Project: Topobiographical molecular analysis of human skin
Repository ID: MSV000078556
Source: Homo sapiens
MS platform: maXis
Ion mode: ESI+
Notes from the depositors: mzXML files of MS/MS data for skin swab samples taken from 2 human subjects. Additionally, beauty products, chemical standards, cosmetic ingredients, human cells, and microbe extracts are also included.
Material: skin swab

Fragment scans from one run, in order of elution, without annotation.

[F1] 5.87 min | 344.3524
strong (>30%): 105.0341 163.0746
medium (5-30%): 106.0379 123.0459 129.9889 137.0946 159.0418 164.0764 169.1155 226.0115 234.1051 249.0129 283.2592 302.1312 306.2472 307.2327 309.2397 327.1551

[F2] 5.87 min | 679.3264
strong (>30%): 337.1048 365.1373
medium (5-30%): 338.1093 339.1090 366.1395
weak (<5%): 365.2245 367.1412 381.1940 437.2386 453.3433 469.2028 491.2984 506.3218 677.3275

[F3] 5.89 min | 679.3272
strong (>30%): 337.1046 365.1365
medium (5-30%): 338.1074 366.1400 367.1404
weak (<5%): 115.0531 190.0234 265.1928 299.1458 322.1826 331.1697 337.7618 425.2079 469.2242 490.2408 527.4112 571.6035 677.3402

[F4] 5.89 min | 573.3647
strong (>30%): 313.2736 337.1052 365.1362
medium (5-30%): 97.0634 141.0877 233.0759 261.1089 314.2794 317.0670 335.0714 338.1078 366.1375 390.1310 486.6794 515.2905 537.2814 539.3665 555.2982

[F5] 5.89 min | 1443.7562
strong (>30%): 323.1735 392.2584 493.3028 761.3809 1083.4722 1203.5265 1264.5433 1323.5634 1324.5802 1383.5995 1384.5817
medium (5-30%): 145.0998 185.1195 207.1139 241.1231 299.1807 1263.5438 1439.6681

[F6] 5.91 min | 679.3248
strong (>30%): 337.1042 365.1366
medium (5-30%): 335.1906 338.1049 339.1059 366.1383 367.1427 677.3399
weak (<5%): 105.0331 147.1184 317.1774 318.1783 319.1859 336.1884 337.1972 338.2690 341.2088 509.2739

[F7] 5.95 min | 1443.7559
strong (>30%): 1203.5209 1263.5592 1264.5441 1323.5658 1324.5596 1383.5938 1384.5863
medium (5-30%): 229.1126 310.1668 642.3621 662.5805 699.2778 1143.5029 1204.5226 1385.5789 1386.5760 1438.6168 1440.6768

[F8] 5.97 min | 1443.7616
strong (>30%): 461.2905 1203.5021 1264.5532 1323.5730 1324.5741 1383.5883 1384.5911 1385.5944 1386.5961 1439.6523 1440.6484
medium (5-30%): 465.1331 963.4227 1024.4563 1205.5156 1265.5728 1325.5667 1441.6233

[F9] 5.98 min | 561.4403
strong (>30%): 133.0865 144.0717 197.1350 202.1634 233.1909 272.0583 277.2132 278.2220 345.2060 346.2007 408.1992 496.8055 523.3443 552.8638 553.3649 555.8434 559.2725 559.3286

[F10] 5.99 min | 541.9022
strong (>30%): 531.3585 539.3688 539.8681 540.3682
medium (5-30%): 102.0662 121.0631 133.0843 177.1142 221.1360 277.2170 375.1945 407.2016 475.2845 488.2892 530.8499 531.8362 532.3615 533.3287

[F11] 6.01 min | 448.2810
strong (>30%): 105.0333 149.0592 163.0758
medium (5-30%): 106.0333 127.1124 150.0606 164.0845 211.1660 221.1329 228.9950 233.1893 267.1906 287.1568 293.1954 334.7100 363.1674 428.3207 446.3774

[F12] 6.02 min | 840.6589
strong (>30%): 233.1902 823.5395 824.5439
medium (5-30%): 91.0519 109.0657 119.0791 149.0927 163.1084 177.1102 213.1091 221.1329 243.1336 341.0983 391.2662 400.0853 449.3099 485.2893 837.5241

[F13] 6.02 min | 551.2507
strong (>30%): 149.0587
medium (5-30%): 105.0336 106.0340 125.1230 143.0853 155.0675 163.0770 193.0852 220.9910 235.0822 337.1222 341.0974 348.1070 352.1620 365.1365 497.6614 548.3559 549.3629

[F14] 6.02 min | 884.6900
strong (>30%): 117.0663 117.0878 133.0854 147.0773 149.9679 157.1093 198.1942 233.1877 261.1543 273.0987 307.1834 338.2036 366.1553 399.1195 539.3072 567.2806 656.3661 867.5569

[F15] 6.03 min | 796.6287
strong (>30%): 119.0846 121.0647 131.0699 133.1006 147.0797 177.1072 208.1203 233.1864 277.2097 303.2307 365.1322 527.3329 571.2368 576.2419 703.1676 779.5057 780.5013 781.5093

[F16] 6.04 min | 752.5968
strong (>30%): 122.0641 147.0822 155.0850 175.0959 233.1915 277.2115 287.1537 305.1624 325.1836 347.1731 362.1245 381.2520 394.7034 417.2752 514.7534 585.7166 652.3337 735.4833

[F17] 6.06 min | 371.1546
strong (>30%): 105.0332 163.0750
medium (5-30%): 106.0356 164.0796 191.0103 253.0198 309.0971 315.0530 341.0207 357.0446 369.1174
weak (<5%): 154.9761 238.0211 261.0294 293.0323 297.0452 316.0016 319.0782

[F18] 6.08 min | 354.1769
strong (>30%): 105.0327 163.0775
medium (5-30%): 93.0684 104.0828 106.0383 121.0646 158.1029 163.0280 165.0167 273.1779 282.0656 283.1017 285.0520 293.1173 303.0788 319.2310 336.1451 351.2155

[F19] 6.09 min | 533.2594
strong (>30%): 362.1282
medium (5-30%): 105.0336 163.0750 363.1308 381.0998 399.1119 503.1388 504.1408
weak (<5%): 179.0004 301.1091 382.1017 521.1488

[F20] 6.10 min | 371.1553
strong (>30%): 105.0334 163.0747
medium (5-30%): 106.0359 133.1015 143.0356 149.0614 164.0775 237.0070 293.0277 294.0305 309.0952 310.0975 311.1007 343.0239 353.2685 354.2713 357.0387 369.1248

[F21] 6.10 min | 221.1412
strong (>30%): 105.0335 197.0108 215.0214
medium (5-30%): 106.0367 117.0007 149.1293 155.0306 159.1171 160.9922 162.9925 163.0758 179.0004 184.0068 191.0224 198.0183 201.0767 209.0654 219.0361

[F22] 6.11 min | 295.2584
strong (>30%): 277.2162
medium (5-30%): 105.0689 135.0804 135.1173 147.1165 149.1342 151.1114 153.0897 161.1301 163.1471 171.1199 177.1620 179.1422 231.2065 241.1992 249.2183 259.2030 278.2180

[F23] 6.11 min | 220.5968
strong (>30%): 105.0329 163.0751 209.0634
medium (5-30%): 106.0356 150.9815 157.1020 160.9895 179.0017 181.0049 191.0141 197.0099 198.0226 200.0595 205.1228 210.0238 212.9788 215.0239 218.0687

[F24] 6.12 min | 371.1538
strong (>30%): 105.0331 163.0746
medium (5-30%): 106.0371 164.0809 253.0173 295.0475 309.0937 313.0595
weak (<5%): 117.0707 164.9851 235.0081 279.0452 297.0442 310.0961 311.0513 317.0092 353.2641 369.1262

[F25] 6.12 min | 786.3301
strong (>30%): 444.0959 462.1043
medium (5-30%): 105.0323 106.0371 125.0965 137.0969 163.0757 179.0011 199.0772 212.0137 215.0196 322.0616 399.1064 445.1005 463.1143 468.2241 578.7464 701.4247

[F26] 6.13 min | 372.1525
strong (>30%): 105.0328 163.0741 370.1135
medium (5-30%): 106.0362 164.0797 293.0316 309.0914
weak (<5%): 95.0873 130.9768 150.9875 165.0856 191.0278 194.0247 196.9731 251.0436 260.0569 310.1097 370.3314

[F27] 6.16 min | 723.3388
strong (>30%): 381.1088 382.1108
medium (5-30%): 95.0485 171.0937 207.1206 238.8682 240.1390 249.9829 269.0072 338.0575 365.1419 366.1402 369.1938 381.2595 383.1033 456.2226 531.3034 636.4557

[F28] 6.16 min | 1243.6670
strong (>30%): 155.0916 207.1142 381.2657 501.2976 561.3201 621.3201 622.3379 763.3665 883.3979 943.4410 1004.4514 1063.4728 1123.4941 1124.4977 1183.5012 1184.5142 1239.5750
medium (5-30%): 1185.5988

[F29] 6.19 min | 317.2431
strong (>30%): 105.0336 149.0586
medium (5-30%): 91.0520 97.0991 121.1017 150.0591 151.0705 157.0994 167.1490 176.1603 183.1338 234.0166 237.1384 240.2007 249.1036 258.2229 263.2338 273.1876

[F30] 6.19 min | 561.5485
strong (>30%): 107.0842 123.0810 131.0860 132.9363 137.0968 150.0167 165.9424 233.1476 276.2456 277.2047 400.1770 443.7812 449.3672 504.1181 509.9829 525.3353 543.4763 559.3226

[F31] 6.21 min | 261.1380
strong (>30%): 91.0521 95.0816 113.0974 133.0981 134.1058 151.1464 177.1700 179.1790 182.9592 205.0858 211.1375 217.9693 219.2080 237.0621 240.1547 245.2244 259.1126 259.1953

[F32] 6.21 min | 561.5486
strong (>30%): 127.0768 131.0747 143.1165 147.1185 149.0556 149.0978 155.0950 187.1322 193.0814 207.1753 221.1628 249.0506 280.2455 296.1822 433.4113 454.2084 481.3781 529.5596

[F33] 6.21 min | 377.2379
strong (>30%): 297.2399 298.2440
medium (5-30%): 177.1171 189.1202 195.1200 211.2068 214.9885 219.0155 281.1916 286.1239 290.1738 297.1959 319.1920 337.1645 338.2067 357.3190 373.2165 375.2164

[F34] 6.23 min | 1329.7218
strong (>30%): 255.1367 1029.4470 1029.4719 1149.5092 1150.4979 1209.5354 1210.5348 1269.5514 1270.5715 1271.5552 1325.6324 1326.6234
medium (5-30%): 117.0644 223.1424 751.2391 1090.4995 1152.5149 1327.6249

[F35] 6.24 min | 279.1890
strong (>30%): 149.0231
medium (5-30%): 121.0267 150.0268 167.0340 263.2383
weak (<5%): 105.0701 111.1153 121.1006 123.1189 165.1271 167.1386 205.0858 207.1741 223.0929 245.2254 246.2273 259.0801 277.2116

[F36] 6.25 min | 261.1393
strong (>30%): 95.0854 99.0439 109.0970 135.1184 136.1094 149.1366 159.1697 163.1423 189.1701 207.0894 207.1466 219.1715 226.0025 245.2249

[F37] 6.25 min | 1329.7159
strong (>30%): 159.1138 197.1393 467.2923 587.3421 909.4078 969.4498 1029.4625 1030.4919 1089.4966 1149.5048 1150.5065 1209.5319 1211.5417 1269.5447 1270.5640 1271.5897 1326.6184 1327.6284

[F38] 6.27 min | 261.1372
strong (>30%): 91.0550 107.0857 118.0774 123.0435 123.0810 165.1673 201.1809 214.0681 227.1676 235.1617 259.1119

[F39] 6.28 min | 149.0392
strong (>30%): 105.0340 121.0282
medium (5-30%): 93.0348 96.9792 106.0350 122.0281 128.9844

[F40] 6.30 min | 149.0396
strong (>30%): 105.0324 106.0375 121.0275 122.0290
medium (5-30%): 111.0452 123.0304 130.9632

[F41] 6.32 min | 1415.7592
strong (>30%): 181.0921 673.3793 875.4099 1175.5222 1235.5521 1295.5671 1296.5686 1297.5914 1355.5844 1356.6040 1357.6074 1358.5933 1411.6337 1412.6439
medium (5-30%): 193.1275 1055.4823 1116.5089 1298.5974

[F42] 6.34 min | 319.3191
strong (>30%): 133.0910 150.0624 151.0981 152.9753 185.1628 226.1728 238.0333 244.1332 247.2308 263.0924 301.1435 317.2108

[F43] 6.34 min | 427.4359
strong (>30%): 324.3246
medium (5-30%): 325.3292 407.3618
weak (<5%): 95.0835 131.0701 145.1045 148.0725 177.1116 188.1016 197.0457 283.2087 289.1923 326.3284 373.8579 394.3678 397.3069 408.2596 408.3352

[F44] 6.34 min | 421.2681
strong (>30%): 341.2668
medium (5-30%): 141.1113 147.1233 195.0886 217.2067 221.1479 227.1756 239.1493 255.1746 277.0195 316.2292 333.1952 342.2667 343.2722 350.1840 391.2391 419.2780 419.3328

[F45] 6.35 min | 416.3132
strong (>30%): 319.2831
medium (5-30%): 106.0350 109.0638 133.0854 151.0963 163.0769 164.0777 188.0361 197.0066 201.1555 285.0956 316.0242 336.3127 356.1697 381.2481 403.2296 414.2915 414.3935

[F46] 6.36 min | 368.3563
strong (>30%): 106.0858 366.1410
medium (5-30%): 88.0736 109.0991 110.1044 142.0852 151.1488 232.1803 233.0354 272.1863 275.1939 302.9852 307.2617 327.1986 332.1979 345.2083 350.3080 365.1368

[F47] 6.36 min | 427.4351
strong (>30%): 324.3256
medium (5-30%): 106.0820 111.0808 147.9878 155.0107 156.9325 159.0818 177.0835 178.0761 223.1273 230.1278 238.9298 321.6724 325.1549 325.3296 383.3784 409.3329 419.1944

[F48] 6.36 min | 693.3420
strong (>30%): 337.1046 379.1516
medium (5-30%): 117.0728 133.0876 157.0895 177.1143 227.1516 261.1417 273.1500 303.1998 331.2383 335.1797 338.1077 339.1163 365.1384 379.2243 380.1539 690.4735

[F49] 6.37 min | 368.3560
strong (>30%): 106.0858 366.1407
medium (5-30%): 245.2197 307.2610 308.2640 327.1963 345.2097 350.3066 351.3084
weak (<5%): 107.0887 142.0848 198.0797 229.0734 259.1312 275.1975 279.1647 292.1515 326.1874

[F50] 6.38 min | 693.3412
strong (>30%): 337.1026 379.1516
medium (5-30%): 133.0854 188.1016 207.0693 207.1408 209.1372 292.2058 294.7057 301.7200 364.4230 369.6948 380.1541 381.1029 423.3732 648.3841 689.5190 690.9825

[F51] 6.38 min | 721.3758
strong (>30%): 365.1359 379.1527
medium (5-30%): 121.0667 133.0883 231.1152 247.2089 297.2437 361.3013 366.1371 380.1548 381.1089 382.1184 479.2428 651.4303 705.4664 705.4999 719.3457 719.4399

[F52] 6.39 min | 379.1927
strong (>30%): 105.0301 112.0742 145.0974 216.1005 237.1440 243.1022 245.0630 249.2231 285.2299 327.2701 337.1263 348.1928 376.6928 377.3026 377.3645
medium (5-30%): 133.0831 189.9988 363.3119

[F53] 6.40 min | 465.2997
strong (>30%): 385.2925 386.2941
medium (5-30%): 130.0093 132.9960 163.0661 243.1526 357.0972 364.3081 380.3288 442.1930 457.2472 463.3010
weak (<5%): 166.0936 283.1853 284.1665 370.1537 401.1683 438.1744

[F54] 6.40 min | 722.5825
strong (>30%): 365.1367 379.1528 705.4744
medium (5-30%): 133.0859 147.1161 173.1336 188.1044 208.1120 211.1316 247.2035 279.1581 366.1417 380.1582 381.1539 481.2122 487.2322 533.9975 720.4354

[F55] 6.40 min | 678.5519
strong (>30%): 337.1039 365.1361
medium (5-30%): 338.1039 339.1078 366.1378 379.1466 661.4452 662.4496
weak (<5%): 133.0808 135.1115 149.0904 163.0788 247.2075 353.2229 380.1463 477.7295 535.3009 625.4396

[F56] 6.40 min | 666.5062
strong (>30%): 184.0718
medium (5-30%): 98.9825 104.1099 124.9975 185.0730 324.2594 664.4529
weak (<5%): 87.1005 126.0010 129.9844 133.0831 194.1207 277.1719 371.1609 392.3569 457.2301 583.4000 662.9441

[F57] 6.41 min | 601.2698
strong (>30%): 365.1360 422.3604
medium (5-30%): 106.0391 133.0831 149.0605 163.0735 178.1139 221.1361 233.0771 261.1107 342.7605 343.1066 366.1392 440.3371 584.4427 593.9088 596.3779 599.3979

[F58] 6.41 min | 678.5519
strong (>30%): 337.1032 365.1365
medium (5-30%): 177.1115 338.1064 366.1361 661.4533 662.4573
weak (<5%): 91.0558 149.0613 163.0753 221.1308 229.1457 247.2057 379.1543 380.1559 427.8893 675.2982 675.7520

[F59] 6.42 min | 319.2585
strong (>30%): 120.9574 149.0575 150.0631 183.1259 217.0368 241.1385 242.8086 262.1516 266.2169 273.1779 283.2623 301.2126

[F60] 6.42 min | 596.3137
strong (>30%): 105.0328 149.0592 163.0743 193.0861 341.1028
medium (5-30%): 133.0850 150.0629 164.0775 171.0636 194.0905 221.1192 319.2258 342.1013 369.1275 399.1412 510.2802 511.2817 581.3800

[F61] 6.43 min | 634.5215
strong (>30%): 617.4260
medium (5-30%): 121.0664 133.0850 135.0798 147.0865 175.0967 177.1106 191.1067 243.1433 247.2042 291.2270 335.2602 337.1009 353.2249 365.1427 491.2876 618.4338 619.4378

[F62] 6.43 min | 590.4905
strong (>30%): 573.3990
medium (5-30%): 133.0863 143.0831 147.0792 149.0966 177.1116 218.1013 221.1380 247.2024 263.9380 265.1609 291.2350 335.2602 379.1571 447.2615 552.0612 574.4019 575.4099

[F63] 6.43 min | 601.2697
strong (>30%): 133.0841 177.1106 261.1095 365.1342
medium (5-30%): 98.0925 110.1065 135.1184 147.1161 188.0989 189.0982 199.1243 259.0864 262.1110 263.0150 423.3612 441.3723 557.2023 559.2081

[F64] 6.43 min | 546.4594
strong (>30%): 337.1048 529.3719
medium (5-30%): 103.0526 121.0641 125.0928 133.0853 177.1111 184.1254 221.1381 235.1327 291.2282 335.2661 368.3199 403.2343 511.3221 530.3822 531.3853 544.3848

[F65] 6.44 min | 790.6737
strong (>30%): 788.5709
medium (5-30%): 121.0996 133.0854 177.1090 213.1645 271.1476 361.0568 447.2719 481.3430 493.0203 525.3859 643.7854 648.4321 658.3091 760.3992 771.5418 773.5556 774.5733

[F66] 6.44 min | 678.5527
strong (>30%): 337.1040 365.1354
medium (5-30%): 338.1083 339.1122 366.1395 661.4621
weak (<5%): 163.1245 177.1099 221.1391 245.1376 248.2123 292.2263 343.1434 361.2532 363.2563 367.1415 645.4689 659.3835

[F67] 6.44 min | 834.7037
strong (>30%): 817.5934 832.5931
medium (5-30%): 111.1165 117.0643 117.0879 145.1069 184.0822 225.1604 338.0652 360.1280 401.2519 446.1805 463.0302 485.3031 552.3228 571.3421 574.2637 695.4189

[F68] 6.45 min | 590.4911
strong (>30%): 573.3992
medium (5-30%): 133.0852 175.0972 177.1123 199.1283 221.1419 247.2052 265.1626 291.2313 320.7510 335.2590 337.0990 441.3221 447.2583 560.3840 574.4059 575.4101 583.3902

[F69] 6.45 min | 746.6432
strong (>30%): 727.5264 729.5330 744.5451
medium (5-30%): 117.0944 133.0887 157.0646 171.1043 173.0996 188.1589 266.1682 345.2385 359.2418 383.8263 422.1958 547.3386 703.6324 730.5453 739.9118

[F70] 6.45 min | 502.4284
strong (>30%): 359.2071 485.3488 486.3515
medium (5-30%): 133.0843 177.1123 208.1435 209.1151 221.1322 247.2068 253.1417 271.1516 291.2305 292.2410 315.1788 360.2086 467.3440 472.7899 487.3558

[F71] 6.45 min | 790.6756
strong (>30%): 99.0459 117.0922 133.0889 232.0561 271.1508 311.2111 366.9056 394.3047 397.2355 473.8912 509.9607 512.9238 581.7886 591.3575 606.2325 713.1044 771.5455 788.5786

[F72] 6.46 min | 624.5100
strong (>30%): 113.0572 124.0823 133.0835 331.2456 337.1039 338.1053 362.2250 397.1602 405.2363 582.3727 583.6688 615.9363 616.4269 616.9234 618.4115 621.4348 622.3972 622.8823

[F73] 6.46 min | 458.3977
strong (>30%): 315.1797 441.3229
medium (5-30%): 121.0645 133.0841 133.1060 165.0940 177.1088 219.1184 291.2286 316.1818 363.3104 413.3434 416.0629 442.3195 443.3297
weak (<5%): 118.0732 217.1569 227.1280

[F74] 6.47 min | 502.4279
strong (>30%): 359.2054 407.3346 485.3472 486.3481
medium (5-30%): 133.0853 155.0925 177.1105 209.1151 211.1317 239.1492 271.1504 291.2343 292.2356 358.1425 360.2104 408.3427 424.3641 425.3621
